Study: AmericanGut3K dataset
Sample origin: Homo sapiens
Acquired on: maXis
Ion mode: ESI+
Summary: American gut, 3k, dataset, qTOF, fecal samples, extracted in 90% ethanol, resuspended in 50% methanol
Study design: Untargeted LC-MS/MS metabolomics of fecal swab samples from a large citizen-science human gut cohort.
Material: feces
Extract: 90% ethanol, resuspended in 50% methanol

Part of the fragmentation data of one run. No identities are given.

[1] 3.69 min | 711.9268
BEGIN PEAKS
	79.052|6
	81.067|6
	87.043|9
	89.059|48
	117.069|6
	121.099|9
	131.072|9
	133.085|59
	143.087|8
	144.076|16
	155.098|6
	166.088|8
	177.108|33
	221.136|13
	232.130|11
	235.114|6
	265.163|11
	276.169|6
	353.220|6
	595.387|7
	600.231|8
	692.330|6
	696.357|8
	700.935|35
	701.390|10
	701.431|12
	701.948|8
	703.409|15
	703.902|6
	708.412|7
	709.446|100
	709.947|75
	711.929|100
END PEAKS

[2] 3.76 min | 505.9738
BEGIN PEAKS
	80.054|12
	87.043|15
	89.059|71
	91.073|4
	102.066|26
	103.038|4
	111.075|4
	119.086|4
	124.080|20
	131.065|4
	133.085|100
	134.087|7
	142.091|4
	144.075|13
	146.094|21
	155.097|28
	159.102|4
	166.094|7
	168.104|8
	175.098|5
	177.110|63
	188.101|9
	190.121|5
	199.122|16
	199.181|4
	200.128|5
	210.116|5
	219.121|9
	221.138|24
	232.130|7
	243.152|4
	254.140|7
	265.163|9
	283.171|4
	503.262|10
	503.308|6
END PEAKS

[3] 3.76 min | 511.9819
BEGIN PEAKS
	80.054|8
	89.058|68
	102.066|23
	103.074|5
	124.081|14
	133.085|100
	134.089|12
	144.077|28
	146.094|7
	151.140|5
	155.098|16
	161.131|5
	166.088|17
	168.104|9
	175.094|7
	177.112|55
	185.124|5
	188.100|17
	190.119|9
	191.092|5
	197.134|6
	199.126|15
	201.164|6
	210.112|5
	215.126|21
	221.138|29
	232.125|13
	243.150|11
	254.140|8
	265.163|13
	276.156|6
	283.169|5
	303.174|5
	327.199|9
	475.308|9
	497.276|7
END PEAKS

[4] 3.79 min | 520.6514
BEGIN PEAKS
	80.054|11
	86.095|3
	87.043|13
	88.049|5
	89.059|83
	102.066|26
	103.038|4
	117.089|7
	124.079|38
	133.084|100
	134.089|6
	144.074|3
	146.093|17
	155.099|35
	156.101|4
	166.088|4
	168.105|7
	175.093|6
	177.112|51
	178.113|5
	188.101|6
	199.123|21
	210.118|8
	215.132|4
	219.123|4
	221.138|30
	232.133|7
	243.152|4
	254.140|5
	265.162|6
	287.180|6
	291.140|4
	298.168|5
	309.189|6
	371.221|3
	517.945|4
END PEAKS

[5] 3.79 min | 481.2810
BEGIN PEAKS
	99.041|8
	135.079|4
	147.116|4
	161.097|6
	183.116|6
	185.094|6
	211.114|5
	215.106|5
	219.141|5
	239.142|5
	269.150|6
	271.170|6
	325.177|6
	339.235|5
	363.232|6
	367.188|9
	367.226|5
	385.233|7
	387.220|4
	391.225|4
	399.250|5
	403.255|5
	409.237|9
	421.250|12
	422.264|4
	425.231|5
	427.245|11
	428.257|5
	435.278|8
	445.251|8
	446.259|4
	461.257|12
	463.268|92
	464.272|28
	479.262|6
	481.280|100
END PEAKS

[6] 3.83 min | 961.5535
BEGIN PEAKS
	139.073|7
	155.070|6
	168.089|5
	193.123|6
	201.124|9
	219.136|12
	231.142|5
	233.151|9
	277.197|6
	279.150|6
	295.172|5
	297.147|8
	311.207|6
	331.162|6
	349.214|7
	351.196|6
	385.244|6
	399.272|10
	403.255|9
	409.237|5
	427.246|17
	435.267|7
	445.256|30
	463.269|100
	464.268|22
	465.279|6
	467.310|5
	481.202|5
	481.281|85
	482.275|23
	483.286|6
	498.310|6
	503.261|9
	925.544|29
	926.516|13
	927.533|10
END PEAKS

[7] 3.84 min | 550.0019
BEGIN PEAKS
	80.054|19
	86.097|5
	87.042|14
	89.059|86
	102.066|34
	103.040|10
	117.088|6
	122.064|5
	124.080|32
	131.071|10
	133.085|100
	134.088|5
	144.083|7
	146.095|16
	155.098|33
	159.097|7
	166.088|6
	168.102|11
	177.110|77
	188.102|10
	199.125|27
	210.114|5
	212.132|5
	214.122|5
	219.126|6
	221.138|37
	235.864|5
	239.146|5
	243.153|6
	265.161|22
	309.189|6
	353.218|5
	364.211|5
	513.290|8
	540.998|6
	547.324|6
END PEAKS

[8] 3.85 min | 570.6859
BEGIN PEAKS
	80.053|16
	87.043|10
	89.058|70
	90.062|5
	102.067|9
	124.079|7
	133.085|100
	134.091|6
	144.075|9
	155.098|16
	166.088|17
	175.091|11
	177.111|56
	178.115|11
	188.099|14
	199.124|22
	210.117|20
	219.117|7
	221.140|27
	239.124|7
	243.147|8
	243.870|5
	254.140|8
	265.161|16
	276.151|7
	296.687|6
	316.856|5
	353.211|7
	426.933|6
	523.274|6
	525.300|7
	553.260|7
	557.318|5
	563.000|7
	563.257|5
	563.652|7
END PEAKS

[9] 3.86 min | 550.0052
BEGIN PEAKS
	80.053|14
	87.042|12
	89.059|63
	102.070|7
	111.075|12
	119.048|7
	124.079|26
	125.082|10
	133.085|100
	145.100|10
	146.092|10
	155.098|36
	161.118|6
	164.105|10
	177.112|75
	178.113|19
	181.093|8
	190.119|8
	195.120|9
	199.127|20
	204.768|6
	221.138|36
	232.129|11
	243.082|7
	245.104|9
	250.811|8
	259.079|6
	265.167|15
	295.692|6
	301.155|7
	347.179|6
	409.209|7
	487.038|7
	527.959|7
	547.302|8
	547.369|12
END PEAKS

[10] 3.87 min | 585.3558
BEGIN PEAKS
	87.042|8
	89.058|41
	90.062|6
	102.065|6
	117.087|9
	124.081|19
	133.085|100
	134.086|7
	144.078|9
	146.093|10
	155.099|8
	166.088|11
	177.111|52
	180.102|7
	188.105|20
	198.942|5
	199.124|7
	210.110|9
	212.803|6
	215.125|14
	221.137|29
	232.126|9
	243.148|6
	254.143|8
	265.163|11
	276.158|9
	280.158|6
	298.167|8
	328.169|5
	330.213|6
	558.017|5
	567.344|9
	577.675|9
	579.345|5
	580.000|8
	583.328|5
END PEAKS

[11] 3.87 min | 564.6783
BEGIN PEAKS
	80.053|18
	87.042|13
	89.058|98
	102.067|24
	113.056|9
	120.898|7
	124.078|13
	131.072|6
	133.085|100
	134.090|7
	144.077|9
	146.094|24
	155.067|7
	155.099|34
	159.103|9
	166.089|13
	168.102|9
	177.110|58
	197.982|6
	199.124|24
	221.135|19
	243.150|22
	250.828|7
	254.142|8
	265.165|11
	276.148|14
	283.174|6
	351.107|6
	370.273|6
	418.210|7
	503.226|6
	555.256|6
	556.256|6
	561.323|12
	562.324|11
	562.731|6
END PEAKS

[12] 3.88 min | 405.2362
BEGIN PEAKS
	114.090|2
	126.089|11
	133.083|2
	138.090|4
	141.103|3
	143.081|3
	149.061|3
	170.027|3
	180.101|100
	181.102|9
	194.036|2
	195.138|4
	200.103|2
	220.079|2
	232.120|3
	232.979|4
	235.168|2
	249.133|2
	253.186|3
	287.166|3
	289.176|2
	301.160|3
	305.100|3
	305.185|18
	306.193|6
	312.985|2
	351.204|2
	362.096|2
	369.207|3
	369.718|3
	387.199|2
	387.228|4
	397.192|2
	403.121|2
	403.187|3
	403.224|3
END PEAKS

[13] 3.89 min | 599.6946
BEGIN PEAKS
	80.055|15
	89.059|67
	103.038|12
	117.090|11
	124.082|7
	133.085|100
	134.084|9
	137.065|7
	144.077|15
	146.093|14
	147.061|8
	147.113|7
	155.098|18
	164.101|7
	166.088|41
	177.111|73
	188.102|33
	190.117|8
	199.124|24
	210.115|11
	215.122|8
	221.135|27
	239.121|8
	243.151|26
	251.808|7
	254.141|21
	265.166|11
	276.160|11
	292.840|9
	301.829|8
	303.182|8
	416.729|7
	570.321|8
	592.358|15
	596.351|14
	597.369|8
END PEAKS

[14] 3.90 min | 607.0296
BEGIN PEAKS
	87.042|10
	89.059|91
	102.066|12
	117.092|10
	124.077|21
	133.085|85
	144.075|7
	146.094|13
	155.097|31
	166.089|9
	168.104|14
	177.111|58
	180.102|100
	181.104|12
	188.101|12
	199.126|24
	210.119|9
	221.137|22
	232.130|16
	243.151|12
	257.125|22
	258.132|9
	265.158|14
	285.122|10
	287.169|8
	299.184|7
	303.130|27
	303.174|22
	304.131|15
	305.188|7
	315.143|8
	397.228|9
	410.236|7
	482.224|20
	551.285|8
	605.287|8
END PEAKS

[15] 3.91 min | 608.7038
BEGIN PEAKS
	80.054|18
	87.041|9
	89.058|41
	95.081|7
	111.075|10
	124.074|11
	133.085|100
	134.087|12
	142.092|8
	146.094|17
	155.099|23
	166.088|19
	168.107|8
	177.110|72
	180.101|97
	181.104|10
	188.106|11
	199.123|27
	210.116|10
	221.134|32
	243.148|38
	257.127|16
	283.170|13
	285.124|7
	291.177|7
	301.152|12
	303.136|20
	303.166|36
	317.152|10
	319.169|15
	339.713|8
	344.181|12
	482.232|8
	484.247|8
	605.283|8
	605.356|8
END PEAKS

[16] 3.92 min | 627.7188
BEGIN PEAKS
	80.054|27
	89.058|100
	90.062|11
	102.067|12
	124.077|26
	133.086|76
	150.088|19
	167.108|15
	168.102|28
	177.111|40
	196.081|12
	210.116|14
	243.149|21
	254.142|15
	265.163|16
	270.843|14
	273.159|11
	275.176|23
	287.170|14
	291.168|51
	293.185|39
	299.170|13
	301.153|40
	303.133|13
	303.166|14
	305.145|13
	309.183|11
	423.213|15
	477.277|12
	478.003|12
	607.296|11
	609.330|16
	621.707|19
	624.025|20
	626.061|17
	627.715|12
END PEAKS

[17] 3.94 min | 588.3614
BEGIN PEAKS
	103.037|15
	131.070|16
	133.085|26
	155.075|12
	159.106|10
	161.100|12
	169.121|39
	170.121|10
	177.109|14
	222.143|13
	228.063|12
	232.095|11
	235.790|12
	237.153|15
	258.147|12
	273.160|11
	279.149|12
	296.178|11
	375.149|18
	388.228|11
	410.262|12
	415.229|11
	417.218|10
	490.309|10
	507.313|13
	525.332|14
	526.132|16
	537.238|10
	553.314|11
	569.758|10
	573.353|16
	581.925|11
	585.320|10
	585.855|15
	586.254|22
	588.358|100
END PEAKS

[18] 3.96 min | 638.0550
BEGIN PEAKS
	80.054|11
	89.059|100
	90.061|17
	102.065|16
	111.072|18
	115.074|20
	117.090|16
	133.084|88
	155.097|17
	157.083|13
	177.112|55
	199.134|26
	212.133|13
	221.136|66
	225.135|14
	226.144|15
	243.146|30
	254.141|15
	265.163|12
	274.179|12
	308.160|10
	309.185|10
	344.182|11
	394.691|13
	438.226|12
	468.253|44
	514.698|11
	523.270|11
	589.283|11
	618.994|11
	635.264|11
	635.347|18
	635.666|15
	636.023|13
	636.368|11
	636.393|12
END PEAKS

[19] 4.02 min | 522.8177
BEGIN PEAKS
	80.055|42
	89.058|100
	95.087|11
	102.068|11
	111.075|24
	124.080|30
	131.068|11
	133.085|53
	144.076|28
	146.093|40
	155.100|22
	168.108|39
	173.079|12
	175.116|14
	177.111|45
	178.118|11
	188.104|19
	199.122|35
	216.144|12
	221.135|13
	222.143|12
	232.139|15
	235.123|13
	236.112|13
	265.168|11
	267.189|11
	279.041|11
	327.205|15
	393.187|13
	413.238|11
	480.197|20
	495.718|11
	502.245|16
	512.747|15
	520.249|15
	521.295|15
END PEAKS

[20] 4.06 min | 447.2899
BEGIN PEAKS
	128.069|4
	161.132|3
	271.209|3
	428.315|100
	429.316|27
	430.323|5
	447.291|45
END PEAKS

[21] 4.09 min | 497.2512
BEGIN PEAKS
	121.076|8
	125.069|9
	126.089|12
	130.070|9
	163.151|8
	180.098|11
	182.097|10
	190.091|9
	191.113|12
	196.089|9
	199.053|9
	212.117|15
	217.072|8
	223.084|9
	226.135|14
	227.099|8
	227.137|17
	233.087|8
	269.974|8
	271.131|9
	283.137|9
	285.145|14
	303.164|15
	329.954|9
	344.078|9
	344.159|100
	345.167|24
	439.860|8
	443.213|9
	448.854|9
	454.151|8
	463.225|9
	477.180|11
	478.380|8
	482.208|10
	495.250|16
END PEAKS

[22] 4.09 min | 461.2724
BEGIN PEAKS
	103.036|13
	117.033|9
	129.050|8
	133.056|7
	141.124|7
	145.107|6
	148.099|7
	155.096|7
	184.087|9
	187.121|7
	201.092|8
	218.082|7
	226.165|7
	245.083|11
	252.143|11
	290.243|8
	297.086|8
	301.042|8
	313.256|10
	315.214|7
	344.174|8
	349.135|8
	379.205|10
	383.275|12
	389.249|52
	390.254|11
	393.105|7
	403.087|9
	405.229|12
	417.132|13
	438.233|7
	441.173|7
	442.299|9
	443.218|7
	444.231|7
	461.272|100
END PEAKS

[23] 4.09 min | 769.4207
BEGIN PEAKS
	93.070|17
	115.061|11
	124.080|12
	129.098|7
	145.063|9
	146.106|6
	152.074|7
	166.088|12
	169.087|7
	173.081|7
	177.076|10
	183.117|6
	206.832|7
	211.135|8
	221.139|7
	237.144|6
	245.134|6
	250.149|6
	265.157|6
	285.197|8
	307.120|8
	309.179|9
	316.187|8
	341.218|7
	351.272|8
	361.196|9
	499.598|6
	552.327|6
	575.255|6
	576.017|7
	591.177|6
	611.045|7
	651.042|8
	691.954|7
	767.482|8
	769.422|100
END PEAKS

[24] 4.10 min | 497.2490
BEGIN PEAKS
	89.058|6
	133.085|6
	137.042|4
	139.027|4
	143.082|4
	156.098|4
	159.099|4
	165.065|5
	177.108|11
	180.100|9
	181.095|6
	193.086|4
	209.036|4
	209.105|9
	223.113|5
	224.123|4
	225.126|5
	226.135|9
	231.103|4
	258.133|4
	272.137|5
	307.089|4
	308.671|4
	317.145|4
	331.142|4
	344.160|100
	345.163|33
	369.083|4
	369.147|4
	418.161|4
	443.252|4
	449.140|4
	452.252|5
	467.202|7
	486.232|6
	497.256|7
END PEAKS

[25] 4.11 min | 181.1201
BEGIN PEAKS
	95.085|7
	121.093|6
	135.120|13
	136.075|6
	163.106|7
	181.121|100
END PEAKS

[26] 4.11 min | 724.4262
BEGIN PEAKS
	75.043|20
	124.075|13
	129.070|16
	131.082|9
	189.152|10
	199.119|9
	201.121|9
	259.160|10
	262.087|9
	275.171|12
	344.180|9
	345.182|17
	346.182|11
	371.122|10
	384.677|9
	407.879|10
	431.184|10
	457.756|10
	467.200|10
	469.174|11
	470.264|13
	505.937|10
	513.043|9
	528.251|9
	535.294|9
	597.572|11
	626.860|10
	628.917|10
	643.230|12
	674.296|10
	702.283|9
	716.297|9
	721.422|11
	722.316|12
	722.453|14
	724.428|100
END PEAKS

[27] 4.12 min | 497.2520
BEGIN PEAKS
	87.042|11
	103.074|10
	126.089|8
	130.065|10
	134.088|8
	136.080|11
	139.081|13
	146.093|13
	161.134|7
	163.034|7
	212.124|8
	213.135|8
	224.108|9
	227.143|12
	232.131|7
	232.974|8
	239.114|11
	258.149|7
	266.981|8
	284.143|16
	291.193|7
	301.138|8
	326.087|7
	326.154|15
	331.055|8
	344.158|100
	345.148|17
	345.172|10
	358.102|7
	407.184|8
	460.324|10
	469.251|10
	482.250|10
	488.241|7
	491.297|7
	497.248|10
END PEAKS

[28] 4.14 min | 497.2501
BEGIN PEAKS
	102.064|11
	134.089|10
	135.085|12
	146.089|10
	164.104|15
	168.100|9
	177.110|20
	179.103|10
	180.097|13
	185.124|10
	210.110|24
	222.114|10
	254.132|11
	269.113|9
	270.117|17
	271.143|8
	283.104|10
	284.138|10
	293.016|10
	300.035|10
	324.141|15
	326.133|10
	327.176|11
	344.158|100
	345.161|36
	349.135|9
	389.197|11
	399.223|12
	406.175|11
	407.683|9
	452.204|12
	453.158|10
	482.150|9
	490.811|23
	495.220|10
	495.285|15
END PEAKS

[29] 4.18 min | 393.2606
BEGIN PEAKS
	79.055|9
	117.071|15
	126.090|12
	149.025|7
	161.059|12
	165.065|10
	168.074|11
	170.072|9
	184.105|10
	195.032|10
	195.126|7
	202.112|10
	203.048|10
	233.138|10
	243.101|10
	244.107|8
	247.938|9
	249.014|10
	249.123|8
	249.937|8
	290.083|7
	292.150|12
	315.101|10
	330.143|8
	333.106|10
	336.110|8
	341.203|10
	349.289|9
	367.946|8
	375.041|9
	377.140|13
	377.203|10
	384.689|9
	391.170|21
	391.242|9
	393.260|100
END PEAKS

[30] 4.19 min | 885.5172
BEGIN PEAKS
	133.043|12
	159.080|15
	175.113|15
	208.993|14
	235.142|14
	252.141|11
	279.175|12
	297.163|11
	315.182|14
	325.194|17
	341.219|12
	343.162|25
	344.161|19
	347.885|12
	365.244|13
	408.216|11
	434.262|11
	491.805|12
	556.871|12
	561.323|19
	577.693|15
	590.308|11
	635.333|20
	636.337|13
	685.102|12
	687.773|11
	719.405|11
	760.390|14
	760.440|41
	761.447|13
	828.132|19
	830.733|13
	869.405|15
	881.497|22
	883.497|33
	885.513|100
END PEAKS

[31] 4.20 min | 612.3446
BEGIN PEAKS
	150.088|20
	151.093|11
	168.101|58
	169.101|10
	175.143|4
	177.120|5
	180.100|6
	187.783|6
	221.087|4
	233.164|5
	243.153|4
	256.117|4
	275.139|7
	275.174|37
	276.177|4
	283.085|4
	291.163|11
	293.186|100
	294.194|13
	300.192|4
	301.145|9
	317.657|4
	318.959|4
	319.160|4
	342.140|4
	405.084|5
	436.211|4
	466.218|4
	467.230|5
	496.531|8
	530.994|4
	548.613|4
	588.236|4
	591.312|11
	593.346|4
	609.337|4
END PEAKS

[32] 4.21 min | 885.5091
BEGIN PEAKS
	89.061|14
	125.058|15
	133.103|10
	147.080|9
	157.104|10
	177.092|9
	199.110|12
	206.093|9
	213.130|14
	225.140|15
	235.141|9
	237.152|12
	250.138|11
	281.014|10
	281.835|10
	333.197|15
	343.165|48
	344.164|14
	470.278|9
	482.291|10
	503.306|9
	505.170|11
	509.253|16
	510.260|12
	535.239|9
	543.223|10
	582.667|11
	635.347|27
	636.359|14
	760.424|26
	761.434|18
	815.458|9
	881.443|11
	883.341|10
	883.516|12
	885.507|100
END PEAKS

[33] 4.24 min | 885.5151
BEGIN PEAKS
	133.082|5
	141.072|5
	152.077|5
	165.087|10
	180.104|5
	235.277|6
	236.144|6
	297.166|7
	321.214|5
	325.153|5
	343.163|20
	344.090|5
	363.005|5
	367.167|6
	392.245|5
	427.061|6
	458.118|6
	484.301|6
	510.273|8
	561.299|6
	581.852|5
	618.083|5
	633.329|6
	635.345|28
	636.344|6
	646.406|5
	679.413|5
	740.744|6
	760.427|27
	761.426|10
	807.705|5
	825.605|5
	831.453|6
	881.391|5
	883.486|13
	885.514|100
END PEAKS

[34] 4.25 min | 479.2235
BEGIN PEAKS
	115.052|7
	116.070|7
	126.063|10
	127.109|7
	147.076|9
	184.012|7
	185.123|9
	210.092|8
	211.136|8
	211.166|7
	222.967|8
	238.096|6
	239.162|8
	249.096|6
	253.151|8
	261.076|7
	269.042|8
	299.075|7
	303.059|6
	303.178|8
	329.220|7
	337.151|11
	338.298|7
	347.098|8
	351.128|6
	371.172|8
	386.258|6
	388.181|7
	392.180|6
	423.277|6
	424.221|7
	433.157|9
	437.014|8
	449.461|7
	453.722|12
	479.228|100
END PEAKS

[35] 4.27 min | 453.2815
BEGIN PEAKS
	89.057|5
	95.050|7
	101.106|6
	110.076|7
	131.082|5
	134.998|5
	139.113|6
	146.106|6
	155.013|6
	174.080|6
	177.109|6
	192.032|5
	199.147|6
	200.116|6
	207.063|6
	212.127|7
	229.141|6
	234.110|6
	243.180|6
	257.142|7
	306.119|7
	315.136|6
	324.191|7
	331.072|6
	332.084|6
	348.696|6
	351.257|5
	353.173|6
	364.217|6
	370.187|5
	375.244|9
	402.149|6
	415.304|6
	446.797|6
	451.779|6
	453.285|100
END PEAKS

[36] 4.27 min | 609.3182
BEGIN PEAKS
	99.987|4
	120.083|5
	133.087|5
	155.103|3
	166.088|6
	168.100|7
	180.101|37
	188.109|5
	201.079|4
	241.132|3
	243.152|4
	273.157|5
	287.139|13
	288.144|7
	293.178|5
	299.130|3
	301.154|100
	302.156|28
	304.165|5
	305.151|33
	305.186|10
	306.159|7
	309.218|4
	331.177|4
	346.188|4
	369.651|4
	370.039|4
	433.792|4
	484.077|4
	523.150|4
	589.308|5
	595.393|4
	598.712|3
	606.713|4
	607.245|4
	607.314|12
END PEAKS

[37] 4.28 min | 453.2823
BEGIN PEAKS
	89.058|6
	110.070|6
	117.072|6
	126.092|9
	131.073|7
	135.116|7
	151.066|7
	153.135|6
	159.111|7
	161.140|6
	201.163|7
	209.103|6
	217.153|6
	242.049|6
	244.102|7
	285.144|7
	297.157|7
	298.187|7
	314.225|6
	315.110|6
	317.247|7
	320.004|6
	351.255|8
	356.663|6
	361.236|8
	383.730|6
	391.244|6
	393.264|8
	395.179|7
	405.310|8
	421.226|7
	436.141|7
	450.276|8
	451.267|13
	451.330|6
	453.282|100
END PEAKS

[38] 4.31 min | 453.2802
BEGIN PEAKS
	80.055|14
	111.073|10
	145.059|12
	161.062|10
	173.129|10
	177.107|11
	182.087|10
	198.108|9
	199.131|9
	213.126|11
	215.091|11
	225.095|9
	234.096|11
	241.097|9
	246.982|9
	275.086|12
	306.164|9
	322.158|10
	337.013|9
	350.100|9
	351.248|12
	393.065|12
	406.300|23
	411.243|9
	413.027|11
	415.299|13
	421.307|10
	427.151|10
	428.180|10
	432.272|9
	439.690|9
	449.874|16
	450.299|25
	451.198|13
	451.292|15
	453.283|100
END PEAKS

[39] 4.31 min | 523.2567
BEGIN PEAKS
	79.050|9
	89.058|21
	103.039|12
	105.065|8
	140.082|8
	149.057|9
	177.101|11
	188.106|10
	230.074|9
	256.060|8
	289.158|10
	307.105|8
	321.169|10
	361.136|8
	365.080|9
	367.148|8
	402.696|8
	405.184|9
	407.332|10
	408.192|8
	409.232|9
	414.157|9
	423.309|9
	430.310|9
	441.149|10
	444.480|9
	445.104|10
	459.080|11
	461.231|10
	462.719|12
	465.233|9
	476.180|10
	479.164|10
	520.779|15
	521.241|8
	523.249|100
END PEAKS

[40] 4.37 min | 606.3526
BEGIN PEAKS
	86.090|10
	100.087|10
	102.052|9
	164.072|10
	177.113|9
	181.091|9
	181.115|11
	183.150|10
	204.105|11
	245.134|9
	251.124|9
	265.141|10
	270.132|16
	271.137|10
	272.151|11
	301.151|21
	308.072|11
	313.171|12
	317.149|36
	331.160|52
	344.177|10
	357.353|10
	369.293|10
	409.777|9
	432.145|10
	468.199|10
	477.282|10
	484.247|100
	485.245|28
	493.186|11
	523.984|10
	527.348|11
	531.299|12
	580.306|16
	583.265|10
	589.221|10
END PEAKS
